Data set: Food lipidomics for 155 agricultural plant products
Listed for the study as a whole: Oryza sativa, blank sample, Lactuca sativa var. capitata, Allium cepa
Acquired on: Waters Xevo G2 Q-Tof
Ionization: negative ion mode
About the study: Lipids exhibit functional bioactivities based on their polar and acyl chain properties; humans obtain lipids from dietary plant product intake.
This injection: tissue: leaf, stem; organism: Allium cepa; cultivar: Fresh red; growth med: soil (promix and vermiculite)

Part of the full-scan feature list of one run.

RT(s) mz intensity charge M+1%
9 320.717 2.8e2 - -
9 252.997 2.6e2 - -
10 134.866 4.1e2 - -
10 305.938 3.2e2 - -
10 162.841 4.3e2 - -
10 276.739 2.8e2 - -
10 261.892 5.9e2 - -
10 341.044 5.6e2 - -
11 295.043 3.8e2 - -
11 206.974 5.4e2 - -
11 178.978 4.7e2 - -
11 256.955 2.3e2 - -
12 160.842 5.5e2 - -
12 210.948 5.2e2 - -
12 134.987 2.0e2 - -
12 320.721 3.6e2 - -
12 309.085 2.3e2 - -
12 134.866 5.6e2 - -
12 102.946 2.2e2 - -
12 162.986 2.0e2 - -
13 109.040 6.6e2 - -
13 221.954 5.2e2 - -
14 336.875 4.7e2 - -
14 332.882 6.7e2 - -
14 963.483 5.0e2 - -
14 565.189 6.4e2 - -
14 145.029 3.9e2 - -
15 138.968 5.0e2 - -
15 934.479 3.5e2 - -
15 383.850 2.4e2 - -
15 623.242 7.8e2 - -
15 342.139 6.5e2 - -
15 128.959 6.3e2 - -
15 313.131 6.2e2 - -
15 917.476 5.1e2 1 86
15 145.948 4.1e2 - -
15 237.924 2.5e2 - -
16 179.056 8.3e2 - -
16 175.038 7.0e2 - -
16 342.111 6.8e2 - -
16 114.988 6.0e2 - -
16 145.011 4.8e2 - -
16 495.026 4.5e2 - -
16 935.461 4.0e2 - -
16 449.115 2.9e2 - -
16 889.483 2.7e2 - -
16 246.991 2.5e2 - -
17 334.883 7.6e2 - -
17 129.017 6.9e2 - -
17 179.051 5.2e2 - -
17 111.008 4.5e2 - -
17 332.887 7.2e2 - -
17 242.978 3.7e2 - -
17 405.016 2.6e2 - -
17 314.993 6.8e2 - -
17 151.040 4.3e2 - -
17 137.975 4.1e2 - -
17 115.004 3.5e2 - -
17 427.021 3.1e2 - -
17 417.208 3.0e2 - -
18 415.191 4.5e2 - -
18 298.989 3.3e2 - -
18 121.028 2.4e2 - -
18 723.405 5.1e2 - -
18 109.037 3.3e2 - -
19 431.191 6.0e2 - -
19 422.882 5.0e2 - -
19 283.003 4.8e2 - -
19 282.847 4.3e2 - -
19 503.150 3.9e2 - -
19 490.912 2.1e2 - -
19 495.035 4.6e2 - -
19 239.041 4.2e2 - -
19 314.989 3.4e2 - -
19 364.856 3.2e2 - -
19 234.875 7.1e2 - -
19 208.977 5.0e2 - -
19 265.076 4.2e2 - -
19 786.392 2.5e2 - -
19 106.039 2.4e2 - -
19 377.084 2.1e2 - -
19 427.027 7.0e2 - -
19 332.974 6.8e2 - -
19 799.413 5.3e2 - -
19 236.870 5.1e2 - -
19 127.023 4.5e2 - -
19 915.476 3.8e2 - -
19 153.019 2.5e2 - -
20 208.981 7.4e2 - -
20 175.028 6.8e2 - -
20 137.031 3.9e2 - -
20 394.901 3.2e2 - -
20 787.399 2.4e2 - -
20 282.996 7.1e2 - -
20 723.394 4.3e2 - -
20 800.420 3.5e2 - -
20 285.180 2.6e2 - -
21 294.995 8.6e2 - -
21 933.484 5.6e2 - -
21 213.113 4.3e2 - -
21 234.871 4.1e2 - -
21 279.003 7.4e2 - -
21 314.112 5.6e2 - -
21 713.257 2.9e2 - -
21 172.910 2.0e2 - -
22 117.022 3.2e2 - -
22 175.023 4.8e2 - -
22 142.885 3.2e2 - -
22 310.974 8.1e2 - -
22 176.843 5.1e2 - -
22 256.955 7.8e2 - -
22 176.847 7.6e2 - -
22 278.998 6.2e2 - -
22 759.369 4.6e2 - -
22 220.854 4.4e2 - -
22 165.981 3.5e2 - -
22 799.406 3.4e2 - -
22 120.982 3.1e2 - -
22 117.018 3.0e2 - -
22 262.854 2.5e2 - -
23 160.842 8.6e2 - -
23 162.839 6.9e2 - -
23 625.140 4.0e2 - -
23 144.879 3.0e2 - -
23 787.411 2.7e2 - -
23 141.867 2.1e2 - -
23 252.997 2.7e2 - -
23 318.956 2.4e2 - -
23 129.038 6.0e2 - -
23 343.114 4.7e2 - -
23 132.866 3.0e2 - -
23 134.866 4.9e2 - -
23 192.982 3.6e2 - -
23 316.963 3.5e2 - -
23 136.860 3.2e2 - -
23 208.983 2.9e2 - -
23 170.910 2.5e2 - -
24 120.977 4.4e2 - -
24 306.883 3.3e2 - -
24 208.974 2.0e2 - -
24 170.873 2.7e2 - -
24 172.870 2.2e2 - -
24 182.896 2.8e2 - -
24 160.959 2.8e2 - -
24 163.005 7.4e2 - -
24 136.909 6.3e2 - -
24 173.062 3.9e2 - -
25 162.012 6.9e2 - -
25 180.900 6.7e2 - -
25 380.893 6.2e2 - -
25 382.893 4.7e2 - -
25 116.965 4.2e2 - -
25 260.918 4.2e2 - -
25 188.903 2.7e2 - -
25 220.989 2.4e2 - -
25 180.973 5.8e2 - -
25 272.976 4.3e2 - -
25 285.043 3.9e2 - -
25 373.016 3.2e2 - -
26 282.993 4.9e2 - -
26 711.120 4.2e2 - -
26 501.145 4.0e2 - -
26 165.977 3.4e2 - -
26 262.860 2.6e2 - -
26 162.982 5.1e2 - -
26 547.115 4.2e2 - -
26 363.988 3.2e2 - -
26 386.069 2.7e2 - -
26 142.933 5.0e2 - -
26 713.126 2.8e2 - -
27 545.122 4.4e2 - -
27 193.053 4.0e2 - -
27 192.991 3.1e2 - -
27 211.087 6.4e2 - -
27 489.020 4.1e2 - -
27 182.925 2.4e2 - -
27 187.862 2.9e2 - -
28 755.099 3.4e2 1 58
28 144.879 2.8e2 - -
28 160.842 7.1e2 - -
28 253.000 4.3e2 - -
28 713.254 4.2e2 - -
28 132.870 3.6e2 - -
28 125.872 2.4e2 - -
28 137.008 2.3e2 - -
28 282.997 3.7e2 - -
28 182.955 2.6e2 - -
28 432.086 2.5e2 - -
28 142.884 3.7e2 - -
28 320.999 3.1e2 - -
28 261.900 2.3e2 - -
28 129.018 2.3e2 - -
29 195.811 6.9e2 - -
29 547.117 3.7e2 - -
29 219.106 6.1e2 - -
29 142.998 3.6e2 - -
30 132.866 5.4e2 - -
30 162.012 3.9e2 - -
30 137.012 2.7e2 - -
30 207.837 2.3e2 - -
30 100.933 5.9e2 - -
30 341.047 2.8e2 - -
30 136.052 2.3e2 - -
30 153.024 2.9e2 - -
30 318.945 2.0e2 - -
30 144.881 2.9e2 - -
31 173.064 3.8e2 - -
31 134.866 3.6e2 - -
31 546.108 2.0e2 - -
31 304.881 7.5e2 - -
31 257.822 6.0e2 - -
31 220.848 2.4e2 - -
31 143.003 2.2e2 - -
31 127.868 2.0e2 - -
31 197.808 6.9e2 - -
31 253.001 4.4e2 - -
31 127.872 3.3e2 - -
31 299.001 2.9e2 - -
32 251.079 8.3e2 - -
32 109.041 7.2e2 - -
32 431.082 5.8e2 - -
33 158.980 4.3e2 - -
33 261.892 4.0e2 - -
33 134.870 3.6e2 - -
33 188.910 3.1e2 - -
33 176.845 8.4e2 - -
33 251.075 7.8e2 - -
33 178.978 3.3e2 - -
33 255.821 7.5e2 - -
33 239.069 2.4e2 - -
34 206.971 4.8e2 - -
34 125.873 3.3e2 - -
34 162.837 7.5e2 - -
34 251.081 2.8e2 - -
35 187.861 3.2e2 - -
35 162.841 2.7e2 - -
35 123.058 3.0e2 - -
35 160.846 2.4e2 - -
35 180.841 7.0e2 - -
35 322.721 2.4e2 - -
35 109.040 8.3e2 - -
35 106.039 3.0e2 - -
36 341.051 3.5e2 - -
36 134.864 3.2e2 - -
36 252.999 4.0e2 - -
36 137.012 2.7e2 - -
36 210.947 6.1e2 - -
37 180.840 7.6e2 - -
37 322.713 3.4e2 - -
37 195.809 3.0e2 - -
37 297.873 2.2e2 - -
38 132.868 3.5e2 - -
38 320.723 2.4e2 - -
38 257.821 7.3e2 - -
38 102.946 2.6e2 - -
39 160.842 3.7e2 - -
39 144.881 2.3e2 - -
39 125.871 3.4e2 - -
39 178.974 4.8e2 - -
39 298.999 2.9e2 - -
40 100.930 3.4e2 - -
40 210.951 8.7e2 - -
40 261.893 4.2e2 - -
40 217.854 2.6e2 - -
41 257.816 3.1e2 - -
41 134.865 4.2e2 - -
41 144.885 2.3e2 - -
41 123.056 2.6e2 - -
41 324.706 2.4e2 - -
42 263.887 3.2e2 - -
42 783.424 2.8e2 - -
42 252.996 2.5e2 - -
42 223.838 2.1e2 - -
42 127.871 5.9e2 - -
42 783.412 2.4e2 - -
42 253.001 2.2e2 - -
43 259.817 4.1e2 - -
43 255.822 3.0e2 - -
43 210.947 6.5e2 - -
43 182.954 2.1e2 - -
44 125.875 4.7e2 - -
44 144.881 2.6e2 - -
44 257.821 4.0e2 - -
44 101.934 5.1e2 - -
45 162.839 2.7e2 - -
45 217.854 2.6e2 - -
45 134.864 3.4e2 - -
45 295.036 3.1e2 - -
45 142.881 2.3e2 - -
45 178.977 3.9e2 - -
45 223.843 2.7e2 - -
46 161.010 3.6e2 - -
46 132.865 3.0e2 - -
46 187.859 2.0e2 - -
46 199.805 2.7e2 - -
46 125.870 2.0e2 - -
46 158.975 3.9e2 - -
46 102.948 2.4e2 - -
47 295.042 2.4e2 - -
47 137.010 4.4e2 - -
47 164.836 2.1e2 - -
47 123.058 2.0e2 - -
47 162.836 5.6e2 - -
47 261.892 4.8e2 - -
47 220.846 2.8e2 - -
48 298.999 3.2e2 - -
48 144.885 3.3e2 - -
49 303.940 2.9e2 - -
49 197.808 7.1e2 - -
49 199.806 4.5e2 - -
49 257.816 4.4e2 - -
49 519.855 2.4e2 - -
49 187.858 2.3e2 - -
49 189.860 2.1e2 - -
50 206.973 5.5e2 - -
50 195.810 5.2e2 - -
50 341.049 4.1e2 - -
50 178.981 5.1e2 - -
50 255.823 4.9e2 - -
50 127.870 2.1e2 - -
50 125.873 3.3e2 - -
51 162.980 2.8e2 - -
51 182.959 2.0e2 - -
51 753.401 6.9e2 - -
51 134.866 3.0e2 - -
52 339.914 3.5e2 - -
52 263.894 6.3e2 - -
52 784.422 3.8e2 - -
52 322.716 3.0e2 - -
53 297.871 2.9e2 - -
53 743.374 2.4e2 - -
53 142.886 2.2e2 - -
53 195.813 3.9e2 - -
54 223.839 4.6e2 - -
54 303.939 3.0e2 - -
54 320.717 2.2e2 - -
54 252.995 3.2e2 - -
55 255.820 4.7e2 - -
55 800.409 2.3e2 - -
55 754.406 4.6e2 - -
55 737.410 6.4e2 - -
55 257.820 4.5e2 - -
55 134.987 3.5e2 - -
55 263.889 2.9e2 - -
55 162.838 2.5e2 - -
56 223.839 2.3e2 - -
56 182.833 2.0e2 - -
56 303.935 3.0e2 - -
56 180.970 4.7e2 - -
57 800.394 2.9e2 - -
57 100.934 7.0e2 - -
57 206.977 4.8e2 - -
57 195.811 4.0e2 - -
57 754.396 3.9e2 - -
58 199.807 2.0e2 - -
58 160.843 3.6e2 - -
58 835.383 2.5e2 - -
58 182.956 2.2e2 - -
58 305.938 2.2e2 - -
58 265.150 6.6e2 - -
58 255.821 4.8e2 - -
59 297.868 2.2e2 - -
59 206.968 3.4e2 - -
59 195.817 2.9e2 - -
59 158.978 4.3e2 - -
59 162.843 3.5e2 - -
59 220.853 3.2e2 - -
59 800.413 2.1e2 - -
59 137.007 2.0e2 - -
60 197.809 5.7e2 - -
60 320.710 3.5e2 - -
60 182.839 2.2e2 - -
60 134.864 2.1e2 - -
60 101.934 2.0e2 - -
60 341.045 2.0e2 - -
60 178.977 3.9e2 - -
60 167.838 2.1e2 - -
60 257.826 4.2e2 - -
60 164.838 2.1e2 - -
60 137.011 2.2e2 - -
61 206.971 4.4e2 - -
61 297.871 2.5e2 - -
62 297.153 3.5e2 - -
62 182.952 2.6e2 - -
62 187.860 2.3e2 - -
62 299.867 4.3e2 - -
62 252.997 2.3e2 - -
62 162.986 2.6e2 - -
62 134.036 2.0e2 - -
62 146.942 2.0e2 - -
63 109.039 7.4e2 - -
63 160.840 6.9e2 - -
63 142.884 3.2e2 - -
63 222.842 2.7e2 - -
63 210.952 4.9e2 - -
63 162.841 2.9e2 - -
64 707.398 5.0e2 - -
64 106.044 3.0e2 - -
64 263.889 2.6e2 - -
64 195.811 5.1e2 - -
